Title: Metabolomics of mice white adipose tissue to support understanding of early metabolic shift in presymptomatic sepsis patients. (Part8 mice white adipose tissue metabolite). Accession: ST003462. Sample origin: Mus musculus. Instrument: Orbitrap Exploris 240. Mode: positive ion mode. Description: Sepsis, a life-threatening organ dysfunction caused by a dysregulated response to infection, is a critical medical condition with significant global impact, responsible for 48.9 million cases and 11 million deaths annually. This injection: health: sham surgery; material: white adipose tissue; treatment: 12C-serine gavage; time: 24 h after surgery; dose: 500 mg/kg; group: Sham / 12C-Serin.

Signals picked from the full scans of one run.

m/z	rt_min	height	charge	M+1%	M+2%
319.284	12.90	5.6e4	-	-	-
73.969	12.90	5.2e4	-	-	-
573.358	12.91	8.2e4	-	-	-
431.778	12.91	5.6e4	-	-	-
253.946	12.91	5.5e4	-	-	-
304.261	12.92	2.7e5	-	-	-
70.065	12.92	9.3e4	-	-	-
543.842	12.92	7.4e4	-	-	-
265.253	12.92	6.8e4	-	-	-
207.159	12.92	6.2e4	-	-	-
133.959	12.92	5.6e4	-	-	-
287.269	12.94	8.2e4	-	-	-
183.174	12.94	7.9e4	-	-	-
469.296	12.94	7.1e4	-	-	-
326.147	12.94	6.5e4	-	-	-
121.954	12.94	6.1e4	-	-	-
452.395	12.95	3.0e5	1	29	-
672.525	12.95	1.3e5	-	-	-
528.767	12.95	7.9e4	-	-	-
244.227	12.95	7.6e4	-	-	-
229.143	12.95	6.2e4	-	-	-
408.368	12.96	1.7e5	-	-	-
521.773	12.96	8.2e4	-	-	-
608.385	12.96	8.1e4	-	-	-
315.253	12.96	6.3e4	-	-	-
193.159	12.96	6.0e4	-	-	-
517.778	12.97	8.5e4	-	-	-
168.102	12.97	7.5e4	-	-	-
206.988	12.97	6.5e4	-	-	-
269.211	12.98	7.4e4	-	-	-
716.437	12.98	7.3e4	-	-	-
522.753	12.98	6.6e4	-	-	-
596.509	12.98	5.9e4	-	-	-
296.899	12.99	9.5e4	-	-	-
337.272	12.99	7.1e4	-	-	-
804.489	12.99	7.1e4	-	-	-
511.327	12.99	6.9e4	-	-	-
682.598	12.99	6.3e4	-	-	-
304.905	12.99	6.1e4	-	-	-
148.977	12.99	5.8e4	-	-	-
139.112	13.00	8.5e4	-	-	-
135.969	13.00	6.6e4	-	-	-
142.086	13.00	5.8e4	-	-	-
343.296	13.00	5.4e4	-	-	-
311.295	13.00	5.2e4	-	-	-
239.237	13.01	4.6e5	1	18	-
362.327	13.01	4.0e5	1	27	-
628.499	13.01	1.6e5	1	32	-
257.247	13.01	1.2e5	-	-	-
89.964	13.01	9.3e4	-	-	-
624.236	13.01	8.9e4	-	-	-
103.075	13.01	8.2e4	-	-	-
361.222	13.01	8.1e4	-	-	-
143.107	13.01	6.4e4	-	-	-
446.801	13.01	6.0e4	-	-	-
422.311	13.01	5.6e4	-	-	-
268.227	13.01	5.4e4	-	-	-
379.263	13.02	1.8e5	-	-	-
357.281	13.02	1.2e5	-	-	-
393.278	13.02	1.1e5	-	-	-
373.311	13.02	9.6e4	-	-	-
70.073	13.02	8.7e4	-	-	-
760.581	13.02	8.2e4	-	-	-
631.393	13.02	8.1e4	-	-	-
380.337	13.02	7.3e4	-	-	-
359.243	13.02	7.3e4	-	-	-
192.008	13.02	6.9e4	-	-	-
402.358	13.02	6.9e4	-	-	-
148.097	13.02	6.9e4	-	-	-
684.203	13.02	6.7e4	-	-	-
397.272	13.02	6.5e4	-	-	-
202.144	13.02	5.8e4	-	-	-
374.307	13.03	3.6e5	-	-	-
388.323	13.03	1.5e5	-	-	-
249.206	13.03	8.7e4	-	-	-
193.122	13.03	8.5e4	-	-	-
125.032	13.03	8.1e4	-	-	-
267.268	13.03	8.0e4	-	-	-
199.126	13.03	7.9e4	-	-	-
127.112	13.03	7.1e4	-	-	-
580.783	13.03	5.9e4	-	-	-
125.107	13.03	5.9e4	-	-	-
270.279	13.04	1.3e5	-	-	-
88.022	13.04	7.6e4	-	-	-
85.101	13.04	7.3e4	-	-	-
415.211	13.04	7.3e4	-	-	-
700.428	13.04	6.1e4	-	-	-
447.282	13.04	5.9e4	-	-	-
175.036	13.04	5.8e4	-	-	-
584.474	13.06	2.0e5	-	-	-
319.284	13.06	6.7e4	-	-	-
337.932	13.06	6.5e4	-	-	-
75.100	13.06	6.3e4	-	-	-
313.310	13.07	8.9e4	-	-	-
73.969	13.07	5.8e4	-	-	-
439.203	13.07	5.5e4	-	-	-
716.552	13.08	8.9e4	-	-	-
601.374	13.08	8.9e4	-	-	-
230.890	13.08	6.9e4	-	-	-
535.335	13.09	1.0e5	-	-	-
